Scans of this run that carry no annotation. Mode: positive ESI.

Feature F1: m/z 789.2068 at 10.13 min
mz[789.2042]=100,mz[785.5316]=19,mz[785.2002]=18,mz[784.8730]=11,mz[787.2178]=8,mz[787.5452]=7,mz[785.5801]=7,mz[124.0849]=6,mz[313.1963]=6,mz[769.5269]=6,mz[706.4910]=5,mz[740.1701]=5,mz[770.1913]=5,mz[233.1778]=4,mz[679.4658]=4,mz[739.4986]=4,mz[175.1337]=4,mz[605.4000]=4

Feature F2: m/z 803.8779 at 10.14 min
mz[803.8791]=100,mz[802.2242]=15,mz[755.1810]=8,mz[801.8928]=6,mz[754.8392]=6,mz[800.6327]=5,mz[175.1334]=5,mz[99.0818]=3,mz[799.8883]=3,mz[800.1920]=3,mz[117.0930]=2,mz[475.8093]=2,mz[801.6371]=2,mz[800.8662]=2,mz[706.4778]=2,mz[796.5550]=2,mz[115.0722]=2,mz[424.2569]=2

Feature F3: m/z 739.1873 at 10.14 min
mz[735.8369]=100,mz[737.5097]=76,mz[739.1799]=68,mz[736.4934]=62,mz[175.1323]=51,mz[736.1651]=46,mz[735.4922]=42,mz[621.4148]=40,mz[491.3212]=40,mz[679.4575]=39,mz[733.1696]=35,mz[389.2498]=34,mz[117.0893]=33,mz[736.9939]=32,mz[233.1749]=31,mz[723.4899]=28,mz[447.2865]=26,mz[166.1304]=24

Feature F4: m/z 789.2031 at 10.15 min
mz[789.2012]=100,mz[785.2109]=11,mz[785.5307]=5,mz[787.5474]=5,mz[769.5219]=4,mz[740.4958]=4,mz[770.1957]=4,mz[101.0987]=3,mz[233.1732]=3,mz[124.0899]=3,mz[785.8770]=3,mz[786.5314]=3,mz[787.2228]=3,mz[741.1825]=2,mz[317.1975]=2,mz[785.6339]=2,mz[235.1616]=2,mz[664.4521]=2

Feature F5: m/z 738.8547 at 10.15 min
mz[735.8314]=100,mz[735.4971]=78,mz[738.8636]=74,mz[736.1608]=62,mz[175.1350]=59,mz[117.0900]=57,mz[157.1214]=52,mz[735.1552]=45,mz[99.0804]=37,mz[233.1720]=34,mz[679.4581]=33,mz[380.2498]=31,mz[547.8712]=31,mz[301.1929]=29,mz[101.0975]=28,mz[208.1387]=27,mz[736.9952]=27,mz[505.3318]=26

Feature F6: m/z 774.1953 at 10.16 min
mz[770.1914]=100,mz[770.5266]=61,mz[774.1935]=51,mz[770.8552]=28,mz[769.8548]=15,mz[755.5142]=10,mz[754.8523]=9,mz[755.1873]=7,mz[772.2045]=6,mz[771.1929]=6,mz[715.8227]=6,mz[447.2841]=5,mz[612.4152]=5,mz[771.0456]=5,mz[706.8127]=4,mz[771.5586]=3,mz[706.1544]=3,mz[771.5021]=3

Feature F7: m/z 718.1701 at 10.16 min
mz[716.1488]=100,mz[715.8148]=97,mz[715.4733]=72,mz[716.4868]=53,mz[117.0916]=50,mz[496.3290]=33,mz[247.1569]=29,mz[524.3387]=28,mz[233.1708]=26,mz[408.2635]=25,mz[554.3661]=25,mz[466.2953]=22,mz[714.4807]=20,mz[175.1306]=19,mz[291.2194]=19,mz[267.1762]=17,mz[389.2576]=17,mz[714.9827]=17

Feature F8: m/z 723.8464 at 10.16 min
mz[721.1591]=100,mz[720.8282]=84,mz[721.4921]=76,mz[721.8226]=39,mz[685.4294]=37,mz[706.1473]=29,mz[117.0922]=26,mz[175.1335]=24,mz[157.1199]=19,mz[720.4782]=14,mz[108.0871]=13,mz[166.1223]=13,mz[264.1984]=11,mz[81.0306]=10,mz[437.2779]=10,mz[101.0952]=10,mz[722.1509]=10,mz[503.3217]=10

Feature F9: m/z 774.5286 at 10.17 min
mz[774.5297]=100,mz[770.5269]=58,mz[754.8574]=21,mz[770.8618]=19,mz[755.1885]=17,mz[772.8759]=14,mz[772.2078]=12,mz[755.4986]=11,mz[273.1882]=11,mz[770.2077]=10,mz[771.2017]=9,mz[706.4709]=9,mz[772.5218]=9,mz[725.8356]=8,mz[721.1595]=7,mz[773.0088]=6,mz[724.8332]=6,mz[771.0431]=6

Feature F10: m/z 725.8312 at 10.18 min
mz[725.8304]=100,mz[685.4349]=5,mz[723.8373]=5,mz[724.1752]=4,mz[117.0908]=4,mz[706.1436]=4,mz[175.1323]=3,mz[679.4605]=3,mz[621.4261]=3,mz[247.8271]=2,mz[166.1298]=2,mz[108.0861]=2,mz[157.1224]=2,mz[215.1485]=2,mz[718.1682]=2,mz[267.1795]=2,mz[706.4825]=2,mz[99.0789]=2

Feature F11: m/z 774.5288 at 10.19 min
mz[774.5290]=100,mz[770.8602]=20,mz[770.5247]=11,mz[754.8485]=10,mz[755.5110]=9,mz[772.5483]=7,mz[755.1763]=7,mz[115.0738]=6,mz[325.2109]=6,mz[772.8842]=6,mz[770.1862]=5,mz[99.0809]=5,mz[725.4889]=5,mz[755.8564]=5,mz[771.2178]=5,mz[771.1907]=4,mz[771.5321]=4,mz[228.8170]=4

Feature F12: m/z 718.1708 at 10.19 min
mz[715.4769]=100,mz[715.8159]=92,mz[716.1548]=48,mz[496.3290]=41,mz[247.8296]=39,mz[554.3704]=35,mz[714.9785]=34,mz[714.7352]=31,mz[325.2185]=28,mz[175.1320]=28,mz[186.1260]=27,mz[525.3485]=27,mz[267.1745]=25,mz[716.4741]=25,mz[438.2852]=23,mz[678.2122]=22,mz[267.8466]=22,mz[438.7897]=21

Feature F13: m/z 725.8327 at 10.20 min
mz[725.8307]=100,mz[724.1796]=4,mz[723.8445]=4,mz[685.4357]=3,mz[305.8737]=3,mz[438.2873]=3,mz[706.8118]=2,mz[273.1852]=2,mz[101.0970]=2,mz[723.4995]=2,mz[117.0910]=2,mz[175.1311]=2,mz[505.3317]=2,mz[244.1677]=2,mz[621.4125]=2,mz[722.4722]=2,mz[409.2675]=2,mz[706.4901]=2

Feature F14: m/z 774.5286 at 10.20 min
mz[774.5255]=100,mz[770.5252]=12,mz[770.8663]=11,mz[754.8481]=9,mz[772.5369]=8,mz[772.8733]=7,mz[755.1902]=6,mz[749.5278]=4,mz[209.0783]=4,mz[117.0897]=4,mz[115.0736]=3,mz[740.1650]=3,mz[757.5182]=3,mz[770.2015]=3,mz[724.8267]=3,mz[215.1498]=3,mz[341.7294]=3,mz[447.2926]=3

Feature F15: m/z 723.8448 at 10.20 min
mz[720.8196]=100,mz[721.1554]=72,mz[721.4897]=55,mz[685.4402]=46,mz[447.2945]=42,mz[721.8245]=42,mz[679.4586]=36,mz[175.1324]=32,mz[563.3820]=23,mz[678.4459]=22,mz[723.8429]=21,mz[448.2863]=20,mz[621.4247]=20,mz[117.0928]=19,mz[305.8676]=18,mz[286.8592]=18,mz[438.2876]=18,mz[429.2859]=18

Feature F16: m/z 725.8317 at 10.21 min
mz[725.8300]=100,mz[724.1808]=5,mz[723.8417]=4,mz[723.5032]=2,mz[166.1270]=2,mz[233.1761]=2,mz[467.3141]=2,mz[215.1494]=2,mz[409.2631]=2,mz[99.0789]=2,mz[273.1844]=2,mz[679.4619]=2,mz[389.2537]=2,mz[621.4194]=2,mz[505.3324]=1,mz[722.4902]=1,mz[723.1788]=1,mz[117.0886]=1

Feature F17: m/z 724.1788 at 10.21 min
mz[721.4884]=100,mz[720.8238]=87,mz[724.1793]=86,mz[721.1693]=53,mz[563.3781]=47,mz[722.5001]=46,mz[99.0796]=41,mz[273.1855]=39,mz[117.0902]=38,mz[496.3280]=36,mz[721.8213]=33,mz[685.4315]=33,mz[108.0882]=32,mz[247.8322]=28,mz[447.2929]=28,mz[175.1355]=24,mz[380.2420]=22,mz[621.4200]=22

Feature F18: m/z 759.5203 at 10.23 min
mz[755.5159]=100,mz[755.8525]=68,mz[759.5133]=48,mz[756.1841]=34,mz[740.5064]=27,mz[756.5229]=20,mz[755.1855]=19,mz[755.5959]=18,mz[740.1656]=15,mz[756.6022]=15,mz[740.8417]=14,mz[757.5248]=13,mz[706.1495]=11,mz[756.0426]=10,mz[756.8561]=7,mz[233.1776]=6,mz[725.5162]=6,mz[117.0918]=6

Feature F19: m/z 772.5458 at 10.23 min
mz[769.8573]=100,mz[769.5263]=84,mz[770.1982]=71,mz[770.5298]=49,mz[772.5451]=36,mz[769.1866]=33,mz[770.8574]=28,mz[740.8408]=22,mz[725.8312]=22,mz[768.8556]=17,mz[768.5279]=16,mz[770.6005]=16,mz[215.1483]=12,mz[725.5040]=11,mz[175.1335]=10,mz[496.3196]=10,mz[736.4681]=10,mz[679.4873]=10

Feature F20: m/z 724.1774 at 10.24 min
mz[724.1771]=100,mz[721.4979]=82,mz[117.0898]=74,mz[720.8225]=67,mz[721.1615]=67,mz[679.4609]=44,mz[685.4329]=44,mz[233.1764]=40,mz[101.0963]=39,mz[496.3297]=37,mz[467.3152]=36,mz[325.2227]=36,mz[305.8730]=35,mz[718.1714]=34,mz[273.1916]=33,mz[166.1276]=32,mz[186.1248]=31,mz[505.3362]=30

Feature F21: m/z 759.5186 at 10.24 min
mz[759.5134]=100,mz[755.5186]=93,mz[755.8523]=75,mz[756.1895]=40,mz[740.1705]=28,mz[756.0451]=17,mz[740.5159]=17,mz[755.1785]=16,mz[740.8410]=16,mz[756.5982]=15,mz[756.5308]=14,mz[757.6168]=14,mz[755.5905]=13,mz[706.1489]=13,mz[706.4847]=11,mz[741.1796]=10,mz[115.0760]=9,mz[757.5416]=7

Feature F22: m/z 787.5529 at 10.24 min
mz[784.5312]=100,mz[783.8608]=92,mz[783.5267]=56,mz[784.1935]=47,mz[787.5525]=44,mz[784.8645]=29,mz[784.0441]=26,mz[627.4199]=25,mz[785.0544]=23,mz[99.0781]=22,mz[737.4921]=21,mz[611.9113]=19,mz[166.1301]=18,mz[784.3485]=18,mz[740.5048]=17,mz[740.1778]=17,mz[785.5503]=16,mz[371.2486]=16

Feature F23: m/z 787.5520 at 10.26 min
mz[783.8612]=100,mz[784.1926]=88,mz[784.5267]=88,mz[787.5536]=51,mz[783.5212]=49,mz[784.8563]=47,mz[740.5090]=30,mz[740.1511]=29,mz[117.0872]=28,mz[784.4531]=21,mz[267.1795]=21,mz[137.1049]=19,mz[786.0388]=18,mz[736.4961]=18,mz[388.7460]=17,mz[750.8245]=17,mz[784.0422]=17,mz[785.0814]=17

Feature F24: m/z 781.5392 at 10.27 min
mz[725.4984]=100,mz[725.8303]=98,mz[726.1628]=68,mz[726.4980]=45,mz[778.8505]=38,mz[781.5332]=31,mz[779.5206]=25,mz[778.5191]=20,mz[779.2025]=18,mz[779.8525]=17,mz[778.1867]=12,mz[759.5161]=12,mz[389.2470]=11,mz[777.5631]=11,mz[779.0505]=10,mz[700.4965]=9,mz[540.3586]=9,mz[727.1669]=9

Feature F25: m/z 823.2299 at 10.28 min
mz[823.2249]=100,mz[819.2247]=89,mz[819.5558]=63,mz[818.8867]=41,mz[803.8945]=30,mz[819.8940]=27,mz[821.5673]=23,mz[818.5646]=20,mz[157.1251]=16,mz[819.0403]=12,mz[821.2217]=11,mz[725.4959]=11,mz[740.1632]=9,mz[821.0820]=9,mz[820.2093]=9,mz[774.1830]=8,mz[726.1630]=8,mz[81.0305]=7

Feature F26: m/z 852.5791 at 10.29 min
mz[852.5776]=100,mz[725.5015]=8,mz[850.5980]=8,mz[848.5621]=7,mz[803.8707]=6,mz[848.2385]=5,mz[850.8377]=5,mz[740.4984]=5,mz[740.1882]=5,mz[803.5484]=5,mz[849.5762]=5,mz[740.8448]=5,mz[774.5392]=4,mz[774.8522]=4,mz[850.8930]=4,mz[774.1902]=4,mz[798.5345]=4,mz[826.5604]=4

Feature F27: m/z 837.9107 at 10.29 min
mz[837.9033]=100,mz[836.2507]=14,mz[834.2328]=11,mz[833.5687]=11,mz[834.8973]=8,mz[725.4882]=8,mz[740.5072]=7,mz[834.6382]=7,mz[834.5677]=7,mz[726.1766]=7,mz[505.3302]=6,mz[779.5309]=6,mz[789.9026]=6,mz[173.0808]=6,mz[833.9210]=6,mz[818.9025]=5,mz[835.5851]=5,mz[818.5607]=5

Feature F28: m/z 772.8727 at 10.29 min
mz[769.5237]=100,mz[769.8571]=82,mz[769.1799]=78,mz[772.8787]=55,mz[768.8392]=51,mz[770.1923]=44,mz[117.0904]=42,mz[726.1604]=38,mz[233.1735]=29,mz[770.5240]=26,mz[770.8564]=25,mz[215.1528]=24,mz[725.5004]=23,mz[515.2643]=23,mz[511.3458]=21,mz[725.8293]=21,mz[380.7555]=20,mz[175.1324]=20

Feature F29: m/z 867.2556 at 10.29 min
mz[867.2516]=100,mz[865.6114]=23,mz[808.8871]=8,mz[808.2171]=8,mz[725.8055]=7,mz[863.5873]=7,mz[864.8770]=7,mz[445.2765]=7,mz[788.8677]=7,mz[863.0866]=6,mz[518.3587]=6,mz[834.7103]=6,mz[423.6597]=6,mz[740.1705]=6,mz[772.7527]=6,mz[157.1008]=5,mz[790.2160]=5,mz[855.5824]=5

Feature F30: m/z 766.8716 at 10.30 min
mz[764.1760]=100,mz[740.5098]=85,mz[764.5141]=70,mz[764.8480]=52,mz[741.1698]=44,mz[281.8495]=44,mz[725.8359]=40,mz[740.8389]=40,mz[186.1251]=39,mz[175.1304]=37,mz[262.8350]=37,mz[725.4921]=37,mz[627.4241]=37,mz[117.0933]=34,mz[431.2821]=34,mz[563.3787]=34,mz[99.0802]=33,mz[228.8197]=30

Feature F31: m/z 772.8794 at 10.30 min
mz[769.1882]=100,mz[769.5203]=95,mz[769.8595]=67,mz[768.8503]=67,mz[772.8752]=64,mz[725.8356]=36,mz[725.5020]=34,mz[770.1937]=33,mz[770.0463]=30,mz[770.5229]=30,mz[175.1319]=30,mz[741.1747]=25,mz[767.5203]=24,mz[737.5097]=19,mz[137.1085]=19,mz[157.1208]=19,mz[331.2076]=18,mz[721.4918]=18

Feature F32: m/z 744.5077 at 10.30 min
mz[740.8424]=100,mz[740.5063]=73,mz[741.1754]=61,mz[741.5081]=23,mz[744.5057]=16,mz[741.8423]=10,mz[740.1750]=8,mz[725.8287]=8,mz[725.4955]=7,mz[726.1664]=6,mz[742.1760]=5,mz[742.5120]=3,mz[703.7405]=2,mz[726.4996]=2,mz[447.3003]=2

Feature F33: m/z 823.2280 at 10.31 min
mz[823.2250]=100,mz[819.2233]=26,mz[819.5616]=16,mz[818.8834]=12,mz[821.5789]=11,mz[821.2473]=9,mz[725.8309]=9,mz[774.1872]=8,mz[819.8972]=7,mz[803.8752]=7,mz[726.1749]=6,mz[820.0699]=6,mz[804.2172]=6,mz[774.5350]=6,mz[774.8903]=5,mz[769.5363]=5,mz[808.2987]=5,mz[821.6716]=5

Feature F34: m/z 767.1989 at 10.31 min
mz[764.5146]=100,mz[764.8464]=96,mz[117.0929]=87,mz[764.1755]=84,mz[725.8314]=65,mz[765.5048]=53,mz[99.0833]=50,mz[320.8802]=48,mz[725.5025]=48,mz[157.1204]=48,mz[175.1327]=47,mz[679.4546]=46,mz[737.5046]=44,mz[741.1719]=41,mz[525.3541]=41,mz[437.2812]=40,mz[267.1732]=39,mz[438.2817]=39

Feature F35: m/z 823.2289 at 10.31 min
mz[823.2303]=100,mz[819.2202]=33,mz[818.8935]=21,mz[821.5680]=21,mz[819.5586]=18,mz[774.5442]=11,mz[821.2557]=11,mz[803.8796]=11,mz[774.2006]=10,mz[725.8340]=10,mz[803.5473]=10,mz[819.0383]=8,mz[511.8353]=8,mz[726.1790]=8,mz[665.4540]=7,mz[775.2000]=7,mz[821.0743]=6,mz[727.9966]=6

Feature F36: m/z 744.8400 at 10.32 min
mz[741.1744]=100,mz[740.8423]=90,mz[741.5074]=71,mz[744.8353]=46,mz[725.8311]=37,mz[725.4917]=29,mz[741.8365]=25,mz[726.1637]=20,mz[740.5090]=13,mz[726.5016]=10,mz[743.1808]=7,mz[721.1646]=6,mz[742.1830]=5,mz[742.7556]=5,mz[506.3467]=5,mz[742.5345]=5,mz[487.3230]=4,mz[727.1660]=4

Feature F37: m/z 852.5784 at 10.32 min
mz[852.5769]=100,mz[774.5287]=8,mz[850.6290]=8,mz[774.8649]=6,mz[589.3978]=6,mz[850.9281]=5,mz[725.8403]=5,mz[849.1376]=5,mz[89.0612]=4,mz[219.1606]=4,mz[775.1857]=4,mz[848.5849]=4,mz[799.8082]=4,mz[821.4741]=4,mz[204.1668]=4,mz[739.4897]=4,mz[793.2165]=3,mz[606.4014]=3

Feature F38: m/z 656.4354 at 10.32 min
mz[656.4315]=100,mz[653.4689]=20,mz[525.8552]=13,mz[392.9132]=13,mz[446.2815]=12,mz[431.7773]=11,mz[554.3699]=11,mz[650.3309]=11,mz[282.6880]=10,mz[554.8773]=10,mz[654.4498]=10,mz[326.7088]=9,mz[219.7989]=8,mz[518.3419]=8,mz[627.1869]=8,mz[197.1065]=8,mz[345.1740]=8,mz[510.3473]=8

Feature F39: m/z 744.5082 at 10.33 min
mz[740.8402]=100,mz[740.5056]=67,mz[741.1761]=56,mz[744.5065]=34,mz[741.5081]=25,mz[741.8441]=14,mz[725.8334]=13,mz[726.1669]=10,mz[725.4935]=9,mz[740.1738]=9,mz[726.5155]=7,mz[679.4523]=4,mz[742.8260]=4,mz[117.0878]=3,mz[137.1061]=3,mz[725.8969]=2,mz[742.5090]=2,mz[740.6010]=2

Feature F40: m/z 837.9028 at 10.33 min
mz[837.9019]=100,mz[836.2514]=11,mz[789.2049]=8,mz[725.8243]=7,mz[835.9168]=7,mz[726.4990]=7,mz[789.5279]=7,mz[835.5773]=6,mz[759.5203]=5,mz[833.8982]=5,mz[714.9932]=5,mz[784.8647]=4,mz[325.2248]=4,mz[659.4063]=4,mz[834.4563]=4,mz[719.0989]=4,mz[796.8041]=4,mz[818.2199]=4

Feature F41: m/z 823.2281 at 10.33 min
mz[823.2272]=100,mz[725.8307]=13,mz[821.5667]=11,mz[819.5460]=11,mz[819.2202]=9,mz[774.5418]=8,mz[821.2205]=6,mz[819.6020]=5,mz[774.2302]=5,mz[820.6000]=4,mz[101.0965]=4,mz[774.8707]=4,mz[821.0794]=3,mz[803.5539]=3,mz[782.2783]=3,mz[765.3807]=3,mz[740.8332]=3,mz[804.2286]=3

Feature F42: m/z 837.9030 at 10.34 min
mz[837.9016]=100,mz[836.2527]=17,mz[833.5775]=7,mz[835.9230]=7,mz[725.8361]=7,mz[760.1860]=6,mz[834.5718]=4,mz[833.9007]=4,mz[788.8686]=4,mz[834.2288]=4,mz[754.1470]=4,mz[779.1901]=4,mz[725.4893]=4,mz[726.1533]=4,mz[578.4045]=3,mz[835.0967]=3,mz[834.9193]=3,mz[101.0943]=3

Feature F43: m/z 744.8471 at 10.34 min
mz[744.8432]=100,mz[741.1730]=85,mz[740.8411]=64,mz[741.5110]=40,mz[725.8358]=30,mz[725.4987]=29,mz[726.1633]=28,mz[726.5082]=25,mz[741.8401]=16,mz[740.5039]=10,mz[447.2852]=8,mz[742.5091]=7,mz[703.9726]=6,mz[117.0889]=5,mz[249.8402]=5,mz[743.2792]=5,mz[495.3435]=5,mz[621.4142]=5

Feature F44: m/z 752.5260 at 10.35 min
mz[726.1664]=100,mz[726.5007]=76,mz[749.8356]=72,mz[749.4963]=70,mz[725.8300]=59,mz[750.1724]=57,mz[750.5094]=51,mz[750.8513]=39,mz[750.9969]=35,mz[467.3065]=34,mz[737.5020]=30,mz[117.0929]=27,mz[247.8272]=26,mz[380.2559]=25,mz[679.4606]=25,mz[496.3160]=24,mz[725.5010]=22,mz[313.1979]=21

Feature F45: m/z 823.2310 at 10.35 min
mz[823.2319]=100,mz[821.5756]=19,mz[819.2294]=12,mz[818.8854]=10,mz[819.5615]=9,mz[774.5203]=8,mz[803.8748]=6,mz[774.1896]=6,mz[741.5138]=4,mz[769.8463]=4,mz[175.1349]=4,mz[725.8402]=4,mz[820.5471]=4,mz[467.3189]=4,mz[804.5595]=3,mz[819.9158]=3,mz[769.1968]=3,mz[820.2189]=3

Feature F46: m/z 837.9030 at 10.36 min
mz[837.9013]=100,mz[836.2708]=8,mz[788.8644]=7,mz[726.1523]=7,mz[725.4927]=6,mz[173.0773]=5,mz[835.9063]=5,mz[760.1880]=5,mz[836.0973]=4,mz[774.5200]=4,mz[679.4592]=4,mz[834.0937]=4,mz[833.8812]=4,mz[834.6833]=3,mz[818.5600]=3,mz[759.5876]=3,mz[197.1102]=3,mz[789.1956]=3

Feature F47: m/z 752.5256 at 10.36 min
mz[726.1577]=100,mz[725.8234]=77,mz[726.4936]=61,mz[749.5107]=57,mz[750.5153]=56,mz[750.1772]=55,mz[447.2888]=48,mz[725.4967]=46,mz[496.3296]=42,mz[749.8407]=41,mz[389.2451]=39,mz[409.2638]=37,mz[737.4929]=37,mz[215.1679]=36,mz[583.8928]=33,mz[431.2772]=31,mz[291.2155]=31,mz[437.2817]=30

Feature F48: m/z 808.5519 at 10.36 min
mz[808.5490]=100,mz[804.5446]=39,mz[804.2113]=27,mz[804.8847]=21,mz[805.5542]=20,mz[788.8705]=17,mz[806.5547]=17,mz[806.8899]=10,mz[641.5139]=10,mz[789.5312]=9,mz[805.8861]=9,mz[759.8622]=8,mz[313.2108]=7,mz[590.3776]=6,mz[805.2188]=6,mz[233.1806]=6,mz[725.8330]=5,mz[87.0443]=5

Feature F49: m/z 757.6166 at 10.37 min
mz[757.6195]=100,mz[755.1842]=14,mz[117.0907]=6,mz[755.5204]=4,mz[679.4619]=4,mz[754.8520]=4,mz[754.5096]=4,mz[725.8342]=4,mz[752.5339]=3,mz[755.2473]=3,mz[665.4572]=3,mz[619.4026]=3,mz[175.1347]=3,mz[447.2981]=3,mz[325.2289]=3,mz[233.1732]=3,mz[101.0946]=3,mz[755.9158]=3

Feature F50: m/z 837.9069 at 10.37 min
mz[837.9023]=100,mz[836.2389]=7,mz[774.1951]=6,mz[835.9184]=6,mz[836.0989]=5,mz[834.2361]=5,mz[725.8121]=4,mz[691.4408]=4,mz[117.0891]=4,mz[99.0805]=4,mz[834.1967]=3,mz[760.1970]=3,mz[802.0997]=3,mz[833.5455]=3,mz[833.6122]=3,mz[345.2323]=3,mz[783.5208]=3,mz[835.5862]=3

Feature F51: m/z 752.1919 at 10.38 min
mz[725.8290]=100,mz[750.5065]=76,mz[726.1644]=70,mz[749.8384]=70,mz[99.0791]=69,mz[467.3140]=65,mz[750.1736]=64,mz[725.4953]=54,mz[460.3047]=46,mz[679.4617]=43,mz[215.1427]=41,mz[489.3275]=40,mz[726.5023]=39,mz[748.5320]=39,mz[244.1652]=38,mz[117.0922]=36,mz[748.7484]=36,mz[175.1343]=35

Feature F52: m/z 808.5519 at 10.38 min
mz[808.5501]=100,mz[804.5489]=36,mz[804.2203]=18,mz[117.0903]=16,mz[788.8727]=15,mz[804.8815]=15,mz[806.9064]=12,mz[806.5492]=10,mz[725.8287]=10,mz[803.8765]=9,mz[641.5132]=9,mz[642.5154]=7,mz[805.2189]=7,mz[789.5386]=7,mz[760.5095]=6,mz[789.1891]=6,mz[805.9041]=6,mz[725.5148]=6

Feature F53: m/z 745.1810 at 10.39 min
mz[745.1743]=100,mz[725.4937]=25,mz[725.8309]=22,mz[726.1628]=19,mz[741.1834]=12,mz[741.5064]=8,mz[742.5109]=7,mz[108.0885]=7,mz[742.8492]=6,mz[743.5271]=6,mz[740.8400]=6,mz[382.9207]=6,mz[496.3274]=5,mz[117.0925]=5,mz[743.1741]=5,mz[291.2129]=4,mz[563.4059]=4,mz[623.4290]=4

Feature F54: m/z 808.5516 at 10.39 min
mz[808.5510]=100,mz[806.8871]=10,mz[804.5471]=10,mz[804.8738]=9,mz[806.5640]=9,mz[788.8694]=8,mz[789.2048]=7,mz[725.8362]=7,mz[273.1916]=6,mz[737.4972]=6,mz[804.2278]=5,mz[642.5115]=5,mz[714.4819]=5,mz[117.0948]=5,mz[446.2862]=5,mz[805.6493]=4,mz[805.0360]=4,mz[760.1948]=4

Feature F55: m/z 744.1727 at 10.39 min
mz[744.1727]=100,mz[740.5071]=71,mz[740.8372]=64,mz[741.1746]=44,mz[740.1746]=37,mz[741.5063]=18,mz[725.4929]=15,mz[725.8224]=13,mz[726.5033]=9,mz[742.5081]=9,mz[175.1323]=7,mz[117.0893]=7,mz[726.1688]=6,mz[737.5010]=6,mz[438.2860]=5,mz[741.8299]=5,mz[561.3667]=5,mz[740.6320]=4

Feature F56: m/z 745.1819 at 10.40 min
mz[745.1769]=100,mz[726.1610]=18,mz[725.8333]=17,mz[725.4886]=13,mz[742.8528]=8,mz[741.5028]=7,mz[409.2632]=7,mz[743.5110]=7,mz[741.1817]=6,mz[679.4797]=5,mz[742.9993]=5,mz[429.2841]=4,mz[115.0731]=4,mz[737.5364]=4,mz[742.5550]=4,mz[437.2825]=4,mz[525.8486]=4,mz[108.0847]=4

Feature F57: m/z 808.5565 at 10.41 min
mz[808.5463]=100,mz[806.8882]=20,mz[806.5728]=18,mz[804.5521]=15,mz[804.8784]=10,mz[759.5231]=8,mz[804.2131]=8,mz[788.8635]=6,mz[273.1858]=6,mz[806.2278]=6,mz[789.1996]=5,mz[805.9063]=5,mz[760.2006]=5,mz[789.5411]=5,mz[805.5677]=5,mz[313.1977]=4,mz[518.8368]=4,mz[804.9642]=4

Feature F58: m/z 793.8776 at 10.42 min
mz[793.8704]=100,mz[789.8709]=84,mz[790.2090]=48,mz[789.5360]=45,mz[774.8685]=29,mz[774.2016]=22,mz[774.5247]=17,mz[790.5266]=13,mz[791.5515]=12,mz[790.5634]=11,mz[789.6265]=10,mz[740.5071]=10,mz[790.8728]=10,mz[791.2082]=10,mz[791.0212]=9,mz[735.5004]=8,mz[791.8825]=8,mz[175.1293]=8

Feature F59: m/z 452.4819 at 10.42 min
mz[452.4819]=100,mz[228.2340]=11,mz[200.1981]=5,mz[450.1974]=5,mz[233.1131]=5,mz[137.0899]=4,mz[274.9731]=4,mz[142.9561]=4,mz[391.2002]=4,mz[450.3164]=3,mz[83.0802]=3,mz[449.3819]=3,mz[124.0992]=3,mz[284.3048]=3,mz[299.2513]=3,mz[437.2137]=3,mz[450.2702]=3,mz[389.0085]=3

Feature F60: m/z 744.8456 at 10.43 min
mz[744.8416]=100,mz[725.8299]=11,mz[741.1705]=8,mz[725.4932]=6,mz[726.1597]=5,mz[741.5090]=4,mz[742.5226]=4,mz[740.8427]=4,mz[99.0788]=4,mz[743.1904]=4,mz[726.4935]=4,mz[117.0929]=4,mz[742.8500]=3,mz[137.1068]=3,mz[525.3444]=3,mz[726.2252]=3,mz[157.1038]=2,mz[115.0764]=2
